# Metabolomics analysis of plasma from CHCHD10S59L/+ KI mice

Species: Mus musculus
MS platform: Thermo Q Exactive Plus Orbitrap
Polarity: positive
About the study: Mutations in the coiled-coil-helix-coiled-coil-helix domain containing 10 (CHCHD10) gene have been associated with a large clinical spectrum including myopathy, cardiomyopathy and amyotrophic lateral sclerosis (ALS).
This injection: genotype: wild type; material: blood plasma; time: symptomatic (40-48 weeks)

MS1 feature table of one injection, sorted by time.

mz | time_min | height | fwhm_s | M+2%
104.077 | 8.05 | 5.1e5 | 2 | -
203.082 | 8.05 | 2.8e5 | 6 | -
58.066 | 8.06 | 1.7e6 | 2 | -
88.076 | 8.06 | 1.5e6 | 2 | -
104.080 | 8.06 | 1.0e6 | 3 | -
744.447 | 8.06 | 4.5e5 | 5 | -
59.074 | 8.06 | 4.4e5 | 2 | -
313.213 | 8.06 | 3.7e5 | 3 | -
788.547 | 8.07 | 7.1e5 | 6 | -
704.487 | 8.07 | 4.3e5 | 5 | -
61.041 | 8.07 | 5.9e5 | 10 | -
58.066 | 8.08 | 1.8e6 | 2 | -
106.112 | 8.08 | 1.4e6 | 5 | -
59.074 | 8.08 | 4.1e5 | 3 | -
73.029 | 8.08 | 2.7e5 | 91 | -
86.097 | 8.08 | 2.7e5 | 4 | -
106.087 | 8.09 | 1.8e6 | 144 | -
716.452 | 8.09 | 1.5e6 | 7 | -
664.421 | 8.09 | 9.3e5 | 9 | -
734.499 | 8.10 | 1.6e6 | 4 | 13
756.480 | 8.10 | 2.8e5 | 2 | -
74.097 | 8.12 | 8.7e5 | 7 | -
678.436 | 8.12 | 3.4e5 | 5 | -
104.080 | 8.12 | 1.5e6 | 2 | -
104.137 | 8.12 | 6.9e5 | 3 | -
143.118 | 8.12 | 3.7e5 | 5 | -
104.097 | 8.13 | 1.5e6 | 1 | -
686.440 | 8.13 | 1.1e6 | 5 | -
271.202 | 8.13 | 3.4e5 | 3 | -
519.392 | 8.13 | 5.8e5 | 3 | -
665.424 | 8.13 | 4.8e5 | 5 | -
325.250 | 8.13 | 4.0e5 | 1 | -
718.468 | 8.14 | 1.0e6 | 6 | -
307.202 | 8.14 | 6.7e5 | 4 | -
732.423 | 8.14 | 5.7e5 | 3 | -
126.092 | 8.14 | 5.0e5 | 4 | -
666.435 | 8.14 | 3.9e5 | 3 | -
674.442 | 8.14 | 2.1e6 | 5 | -
687.444 | 8.14 | 4.6e5 | 5 | -
666.463 | 8.16 | 8.8e5 | 4 | -
702.412 | 8.16 | 7.0e5 | 3 | 17
758.463 | 8.16 | 4.8e5 | 5 | -
60.082 | 8.16 | 3.7e5 | 2 | -
706.503 | 8.16 | 3.1e5 | 3 | -
86.061 | 8.17 | 6.2e5 | 11 | -
262.129 | 8.17 | 3.2e5 | 8 | -
184.074 | 8.18 | 1.2e6 | 5 | -
700.397 | 8.18 | 8.5e5 | 3 | -
706.467 | 8.18 | 6.2e5 | 4 | -
684.424 | 8.18 | 6.2e5 | 5 | -
732.482 | 8.18 | 5.7e5 | 5 | -
125.000 | 8.18 | 3.2e5 | 5 | -
704.452 | 8.18 | 6.9e5 | 4 | -
714.436 | 8.19 | 2.7e5 | 6 | -
296.259 | 8.19 | 3.3e5 | 2 | -
94.066 | 8.20 | 5.0e5 | 3 | -
114.092 | 8.20 | 4.5e5 | 3 | -
186.088 | 8.20 | 1.4e6 | 4 | -
94.066 | 8.21 | 5.4e5 | 3 | -
678.473 | 8.22 | 1.0e6 | 4 | -
72.082 | 8.23 | 9.4e5 | 45 | -
325.249 | 8.24 | 2.6e5 | 2 | -
489.381 | 8.24 | 5.7e5 | 4 | -
702.436 | 8.26 | 5.2e5 | 7 | -
648.426 | 8.26 | 1.5e6 | 6 | -
594.415 | 8.26 | 5.7e5 | 3 | 8
100.076 | 8.26 | 4.2e5 | 4 | -
688.457 | 8.27 | 2.0e6 | 4 | 12
676.457 | 8.27 | 1.4e6 | 4 | -
746.463 | 8.27 | 8.0e5 | 6 | -
720.483 | 8.27 | 3.6e5 | 5 | 14
470.300 | 8.28 | 2.8e5 | 4 | -
448.318 | 8.29 | 5.9e5 | 4 | -
61.041 | 8.29 | 4.4e5 | 11 | -
820.537 | 8.30 | 3.1e5 | 4 | 21
660.426 | 8.30 | 1.3e6 | 5 | -
650.405 | 8.30 | 8.8e5 | 3 | -
677.424 | 8.30 | 2.6e5 | 9 | -
744.423 | 8.31 | 5.4e5 | 3 | 21
728.450 | 8.31 | 5.2e5 | 3 | -
700.421 | 8.33 | 3.5e5 | 6 | -
704.392 | 8.34 | 1.5e6 | 4 | 16
187.108 | 8.35 | 3.2e5 | 5 | -
678.436 | 8.35 | 1.6e6 | 4 | -
676.421 | 8.35 | 7.0e5 | 10 | -
686.442 | 8.35 | 5.4e5 | 5 | -
744.448 | 8.35 | 5.2e5 | 7 | -
125.000 | 8.35 | 3.5e5 | 4 | -
684.366 | 8.35 | 3.3e5 | 4 | -
728.393 | 8.35 | 2.8e5 | 5 | -
678.473 | 8.36 | 6.2e5 | 4 | -
730.432 | 8.36 | 4.1e5 | 12 | -
800.675 | 8.36 | 3.9e5 | 6 | -
684.411 | 8.36 | 3.7e5 | 3 | -
662.429 | 8.36 | 1.1e6 | 3 | -
325.249 | 8.37 | 2.6e5 | 3 | -
674.382 | 8.38 | 1.7e6 | 5 | 12
799.672 | 8.38 | 7.6e5 | 6 | -
760.479 | 8.38 | 5.0e5 | 6 | -
704.452 | 8.38 | 1.9e6 | 6 | -
658.408 | 8.38 | 1.8e6 | 5 | -
120.102 | 8.39 | 3.4e5 | 9 | -
651.445 | 8.40 | 8.4e5 | 5 | 5
659.412 | 8.40 | 7.1e5 | 5 | -
809.656 | 8.40 | 4.7e5 | 4 | -
114.092 | 8.41 | 4.9e5 | 15 | -
664.457 | 8.41 | 3.2e5 | 3 | -
674.442 | 8.42 | 1.2e6 | 4 | -
836.605 | 8.42 | 3.9e5 | 4 | -
820.537 | 8.42 | 3.5e5 | 4 | -
674.405 | 8.45 | 1.3e6 | 5 | -
702.437 | 8.47 | 6.8e5 | 7 | -
690.376 | 8.47 | 5.9e5 | 3 | 11
718.432 | 8.48 | 1.8e6 | 5 | -
783.640 | 8.48 | 1.3e6 | 4 | -
566.383 | 8.48 | 1.3e6 | 3 | 7
692.452 | 8.48 | 9.2e5 | 4 | -
827.667 | 8.48 | 5.4e5 | 5 | 30
662.405 | 8.48 | 2.1e6 | 4 | -
682.408 | 8.48 | 6.9e5 | 4 | -
698.381 | 8.48 | 6.2e5 | 4 | 9
708.483 | 8.48 | 3.7e5 | 13 | -
825.651 | 8.48 | 2.7e5 | 10 | -
74.061 | 8.49 | 2.1e6 | 6 | -
102.056 | 8.49 | 1.8e6 | 5 | -
716.452 | 8.50 | 4.0e5 | 9 | -
86.061 | 8.50 | 6.8e5 | 8 | -
112.076 | 8.50 | 6.2e5 | 83 | -
672.426 | 8.50 | 5.0e5 | 4 | -
112.896 | 8.51 | 4.0e5 | 1 | -
164.030 | 8.51 | 2.6e5 | 5 | -
180.004 | 8.51 | 3.0e5 | 6 | -
670.349 | 8.52 | 3.0e5 | 3 | -
686.381 | 8.52 | 2.7e5 | 4 | -
670.407 | 8.52 | 2.6e5 | 4 | -
654.376 | 8.53 | 2.6e5 | 3 | -
716.416 | 8.53 | 2.6e5 | 5 | -
580.399 | 8.54 | 4.1e5 | 3 | -
704.416 | 8.54 | 1.8e6 | 9 | -
757.625 | 8.54 | 4.4e5 | 4 | -
708.447 | 8.54 | 3.1e5 | 5 | 17
700.422 | 8.54 | 2.8e5 | 7 | -
722.462 | 8.54 | 2.6e5 | 5 | -
645.401 | 8.55 | 8.4e5 | 4 | -
624.420 | 8.56 | 7.8e5 | 6 | -
661.372 | 8.56 | 2.6e5 | 5 | -
170.118 | 8.57 | 4.8e5 | 10 | -
325.250 | 8.57 | 4.6e5 | 1 | -
143.082 | 8.57 | 2.8e5 | 2 | -
144.102 | 8.58 | 3.1e5 | 6 | -
648.389 | 8.58 | 1.6e6 | 9 | 13
705.593 | 8.58 | 3.9e5 | 3 | -
750.494 | 8.58 | 3.2e5 | 6 | -
732.447 | 8.59 | 1.1e6 | 6 | -
120.102 | 8.59 | 3.7e5 | 80 | -
522.357 | 8.59 | 3.3e5 | 6 | -
714.377 | 8.60 | 6.4e5 | 5 | -
808.573 | 8.60 | 1.0e6 | 5 | 15
698.403 | 8.60 | 5.9e5 | 4 | -
638.405 | 8.61 | 1.6e6 | 4 | -
639.412 | 8.61 | 1.1e6 | 4 | 7
830.557 | 8.61 | 3.9e5 | 5 | -
734.461 | 8.61 | 3.3e5 | 6 | -
550.352 | 8.61 | 2.6e5 | 3 | -
661.394 | 8.62 | 3.8e5 | 5 | -
644.392 | 8.62 | 4.8e5 | 5 | -
660.365 | 8.62 | 4.0e5 | 4 | -
666.436 | 8.62 | 2.8e5 | 5 | -
684.365 | 8.64 | 4.0e5 | 4 | 10
668.392 | 8.64 | 4.0e5 | 4 | -
637.429 | 8.64 | 2.7e5 | 5 | -
305.162 | 8.65 | 2.5e5 | 3 | -
660.389 | 8.66 | 7.3e5 | 4 | -
636.425 | 8.66 | 7.2e5 | 5 | -
718.432 | 8.66 | 8.0e5 | 8 | -
611.417 | 8.66 | 7.1e5 | 3 | 7
731.609 | 8.66 | 5.1e5 | 3 | 13
719.435 | 8.68 | 3.3e5 | 9 | -
729.593 | 8.69 | 6.3e5 | 4 | -
608.431 | 8.69 | 2.7e5 | 4 | -
624.390 | 8.69 | 8.9e5 | 3 | 8
84.082 | 8.69 | 5.8e5 | 4 | -
525.192 | 8.71 | 7.3e5 | 7 | -
652.421 | 8.71 | 3.6e5 | 3 | -
681.456 | 8.71 | 3.4e5 | 13 | -
678.437 | 8.72 | 1.6e6 | 8 | -
548.336 | 8.72 | 3.9e5 | 3 | -
708.447 | 8.74 | 4.3e5 | 4 | -
650.441 | 8.74 | 1.0e6 | 6 | -
634.374 | 8.75 | 1.4e6 | 4 | -
632.395 | 8.75 | 8.9e5 | 5 | -
680.452 | 8.75 | 7.7e5 | 13 | -
648.425 | 8.75 | 7.1e5 | 9 | -
650.405 | 8.75 | 4.6e5 | 3 | -
690.400 | 8.75 | 4.4e5 | 12 | -
112.896 | 8.75 | 5.2e5 | 3 | -
658.350 | 8.75 | 3.3e5 | 4 | -
642.377 | 8.75 | 3.0e5 | 5 | -
720.411 | 8.75 | 2.5e5 | 9 | -
127.051 | 8.76 | 3.9e5 | 5 | -
524.336 | 8.76 | 8.7e5 | 4 | 6
552.368 | 8.77 | 1.6e6 | 4 | 6
722.463 | 8.77 | 8.8e5 | 4 | 13
725.559 | 8.80 | 7.9e5 | 3 | 9
147.085 | 8.80 | 3.7e5 | 117 | -
694.431 | 8.80 | 3.4e5 | 5 | -
622.374 | 8.80 | 4.6e5 | 2 | -
125.000 | 8.80 | 3.5e5 | 6 | -
184.074 | 8.81 | 1.4e6 | 6 | -
741.534 | 8.81 | 9.3e5 | 4 | 16
808.573 | 8.81 | 7.3e5 | 6 | 13
676.361 | 8.81 | 6.3e5 | 3 | 15
660.388 | 8.81 | 4.3e5 | 3 | -
608.467 | 8.81 | 2.9e5 | 3 | -
223.989 | 8.81 | 6.4e5 | 2 | -
184.986 | 8.81 | 3.8e5 | 2 | -
186.957 | 8.81 | 3.6e5 | 1 | -
81.046 | 8.81 | 3.1e5 | 7 | -
303.885 | 8.81 | 2.7e5 | 1 | -
113.072 | 8.81 | 2.7e5 | 2 | -
610.374 | 8.82 | 7.1e5 | 4 | 6
494.326 | 8.83 | 9.9e5 | 6 | -
118.062 | 8.84 | 8.4e5 | 4 | -
739.518 | 8.84 | 5.3e5 | 3 | -
720.447 | 8.84 | 5.1e5 | 10 | -
723.544 | 8.84 | 4.2e5 | 4 | -
744.447 | 8.84 | 3.5e5 | 5 | -
660.366 | 8.85 | 1.4e6 | 4 | 11
689.562 | 8.85 | 2.0e6 | 4 | 9
644.392 | 8.85 | 1.2e6 | 4 | -
215.115 | 8.85 | 6.2e5 | 3 | -
718.468 | 8.85 | 5.7e5 | 6 | -
282.280 | 8.86 | 4.7e5 | 3 | -
630.377 | 8.87 | 2.7e5 | 5 | -
644.335 | 8.88 | 7.3e5 | 5 | -
628.361 | 8.88 | 5.7e5 | 5 | -
296.259 | 8.88 | 4.4e5 | 4 | -
674.346 | 8.89 | 2.8e5 | 5 | -
116.058 | 8.90 | 2.6e5 | 1 | -
624.389 | 8.90 | 1.1e6 | 3 | 8
71.069 | 8.90 | 5.2e5 | 2 | -
650.441 | 8.90 | 4.7e5 | 4 | -
204.099 | 8.90 | 4.6e5 | 4 | -
72.082 | 8.91 | 7.0e5 | 2 | -
664.457 | 8.92 | 4.8e5 | 5 | -
83.061 | 8.93 | 2.1e6 | 71 | -
688.361 | 8.93 | 3.2e5 | 3 | -
117.068 | 8.93 | 3.2e5 | 4 | -
299.172 | 8.93 | 2.6e5 | 3 | -
675.546 | 8.94 | 7.5e5 | 3 | 10
680.416 | 8.94 | 1.1e6 | 4 | -
622.374 | 8.94 | 9.9e5 | 3 | -
658.410 | 8.94 | 7.4e5 | 5 | -
106.051 | 8.94 | 4.1e5 | 1 | -
658.350 | 8.94 | 3.3e5 | 4 | -
548.336 | 8.94 | 2.6e5 | 3 | -
524.336 | 8.98 | 1.1e6 | 3 | 6
186.113 | 8.98 | 7.3e5 | 3 | -
302.208 | 8.98 | 3.9e5 | 3 | -
608.430 | 8.98 | 2.8e5 | 4 | -
764.473 | 8.98 | 2.6e5 | 9 | -
60.045 | 8.98 | 6.8e5 | 6 | -
666.436 | 8.98 | 5.9e5 | 13 | -
634.374 | 8.98 | 3.6e5 | 3 | -
580.436 | 8.98 | 3.8e5 | 3 | -
609.401 | 8.99 | 7.9e5 | 5 | -
88.040 | 8.99 | 4.3e5 | 4 | -
648.330 | 9.01 | 1.4e6 | 3 | 14
632.356 | 9.01 | 8.4e5 | 3 | -
666.400 | 9.01 | 7.9e5 | 4 | -
762.458 | 9.01 | 5.0e5 | 9 | -
692.416 | 9.02 | 1.8e6 | 5 | -
261.145 | 9.02 | 5.3e5 | 4 | -
707.435 | 9.02 | 3.5e5 | 11 | -
706.432 | 9.03 | 8.5e5 | 12 | -
606.415 | 9.03 | 7.0e5 | 4 | -
618.379 | 9.03 | 6.1e5 | 5 | -
694.430 | 9.03 | 3.5e5 | 9 | -
173.093 | 9.03 | 5.3e5 | 4 | -
665.424 | 9.03 | 3.2e5 | 6 | -
61.041 | 9.04 | 5.4e5 | 43 | -
339.167 | 9.04 | 2.8e5 | 4 | -
344.219 | 9.05 | 7.5e5 | 3 | -
664.421 | 9.06 | 8.4e5 | 5 | -
803.558 | 9.06 | 7.2e5 | 4 | -
648.389 | 9.06 | 6.5e5 | 5 | -
578.420 | 9.07 | 3.3e5 | 3 | -
616.360 | 9.07 | 8.3e5 | 4 | -
86.061 | 9.07 | 6.3e5 | 31 | -
748.443 | 9.07 | 4.4e5 | 12 | -
704.416 | 9.07 | 3.7e5 | 9 | -
722.462 | 9.07 | 2.9e5 | 13 | -
632.335 | 9.07 | 1.2e6 | 3 | 9
157.098 | 9.08 | 2.0e6 | 4 | -
70.066 | 9.08 | 6.2e5 | 11 | -
216.073 | 9.08 | 4.0e5 | 3 | -
608.358 | 9.08 | 3.1e5 | 4 | -
652.457 | 9.11 | 5.4e5 | 3 | 9
86.061 | 9.11 | 8.5e5 | 11 | -
166.087 | 9.13 | 9.6e5 | 5 | -
622.410 | 9.13 | 8.5e5 | 4 | 8
610.374 | 9.15 | 3.2e5 | 4 | -
114.092 | 9.15 | 5.1e5 | 47 | -
660.426 | 9.17 | 2.9e5 | 5 | -
734.426 | 9.17 | 2.9e5 | 9 | -
580.399 | 9.18 | 9.8e5 | 4 | 7
634.374 | 9.18 | 6.8e5 | 3 | -
703.541 | 9.18 | 6.1e5 | 3 | 10
736.442 | 9.18 | 4.8e5 | 9 | -
592.363 | 9.18 | 6.4e5 | 5 | -
636.425 | 9.19 | 4.2e5 | 4 | -
718.431 | 9.19 | 4.1e5 | 9 | -
678.400 | 9.19 | 4.9e5 | 12 | -
646.410 | 9.19 | 4.2e5 | 4 | 11
296.259 | 9.20 | 3.2e5 | 2 | -
295.130 | 9.20 | 3.9e5 | 3 | -
594.451 | 9.22 | 5.3e5 | 4 | -
652.384 | 9.22 | 4.8e5 | 4 | -
72.082 | 9.22 | 1.9e6 | 6 | -
148.133 | 9.22 | 4.7e5 | 5 | -
511.176 | 9.23 | 3.6e5 | 9 | -
606.451 | 9.23 | 1.7e6 | 3 | -
680.416 | 9.23 | 6.8e5 | 5 | -
694.431 | 9.23 | 6.5e5 | 6 | -
61.041 | 9.24 | 4.8e5 | 10 | -
580.363 | 9.25 | 2.0e6 | 5 | 7
634.314 | 9.25 | 9.8e5 | 3 | 9
618.340 | 9.25 | 8.6e5 | 3 | -
637.393 | 9.25 | 3.3e5 | 7 | -
508.377 | 9.26 | 4.6e5 | 3 | -
144.102 | 9.27 | 8.4e5 | 4 | -
539.392 | 9.27 | 8.3e5 | 3 | -
606.297 | 9.27 | 2.8e5 | 3 | -
130.050 | 9.31 | 7.7e5 | 3 | -
84.045 | 9.31 | 4.8e5 | 4 | -
102.056 | 9.31 | 4.4e5 | 5 | -
344.230 | 9.31 | 1.1e6 | 3 | -
61.041 | 9.31 | 4.8e5 | 6 | -
638.405 | 9.31 | 2.6e5 | 6 | -
624.426 | 9.32 | 1.6e6 | 3 | 7
748.478 | 9.32 | 9.0e5 | 3 | 11
594.342 | 9.32 | 4.5e5 | 3 | -
664.420 | 9.32 | 4.2e5 | 4 | -
566.323 | 9.32 | 3.1e5 | 3 | -
168.066 | 9.32 | 2.9e5 | 6 | -
548.373 | 9.33 | 6.2e5 | 3 | -
434.303 | 9.33 | 2.7e5 | 3 | -
582.298 | 9.34 | 4.3e5 | 3 | -
566.347 | 9.34 | 2.9e5 | 8 | -
125.000 | 9.35 | 5.2e5 | 2 | -
114.092 | 9.36 | 5.0e5 | 8 | -
566.384 | 9.36 | 3.3e5 | 5 | -
506.362 | 9.36 | 6.6e5 | 3 | -
86.061 | 9.37 | 5.9e5 | 14 | -
70.066 | 9.37 | 4.1e5 | 18 | -
682.430 | 9.37 | 3.6e5 | 4 | -
632.394 | 9.38 | 7.6e5 | 4 | 9
76.040 | 9.38 | 6.0e5 | 4 | -
690.400 | 9.38 | 2.6e5 | 3 | -
746.462 | 9.38 | 2.8e5 | 4 | -
566.419 | 9.39 | 7.6e5 | 3 | -
608.394 | 9.39 | 1.5e6 | 3 | 7
152.071 | 9.40 | 5.5e5 | 4 | -
690.436 | 9.40 | 3.5e5 | 4 | -
618.379 | 9.41 | 1.4e6 | 4 | 8
666.400 | 9.41 | 1.4e6 | 5 | -
72.082 | 9.41 | 7.4e5 | 8 | -
652.384 | 9.41 | 2.1e6 | 5 | 8
74.097 | 9.42 | 7.5e5 | 5 | -
722.426 | 9.42 | 2.8e5 | 26 | -
638.276 | 9.43 | 6.0e5 | 6 | -
542.325 | 9.43 | 6.7e5 | 3 | -
634.373 | 9.43 | 2.9e5 | 6 | -
652.420 | 9.44 | 3.8e5 | 6 | -
708.411 | 9.46 | 2.8e5 | 16 | -
144.102 | 9.46 | 5.7e5 | 2 | -
61.041 | 9.46 | 5.0e5 | 6 | -
145.050 | 9.47 | 1.1e6 | 2 | -
114.092 | 9.47 | 7.0e5 | 41 | -
590.360 | 9.47 | 1.1e6 | 4 | -
112.076 | 9.47 | 6.4e5 | 44 | -
124.087 | 9.47 | 3.4e5 | 128 | -
597.397 | 9.47 | 3.0e5 | 3 | -
720.447 | 9.48 | 2.0e6 | 3 | 9
480.346 | 9.48 | 1.9e6 | 3 | -
88.076 | 9.48 | 1.6e6 | 86 | -
574.386 | 9.48 | 9.2e5 | 4 | -
195.123 | 9.48 | 2.6e5 | 42 | -
100.112 | 9.48 | 2.7e5 | 6 | -
131.090 | 9.48 | 5.2e5 | 10 | -
58.066 | 9.49 | 1.0e6 | 2 | -
596.394 | 9.49 | 9.9e5 | 3 | -
570.357 | 9.49 | 5.2e5 | 3 | -
282.101 | 9.49 | 2.7e5 | 3 | -
144.102 | 9.49 | 1.1e6 | 3 | -
407.240 | 9.49 | 6.6e5 | 3 | -
308.092 | 9.49 | 2.7e5 | 3 | -
74.097 | 9.50 | 8.2e5 | 4 | -
59.074 | 9.50 | 4.7e5 | 3 | -
145.050 | 9.50 | 1.9e6 | 3 | -
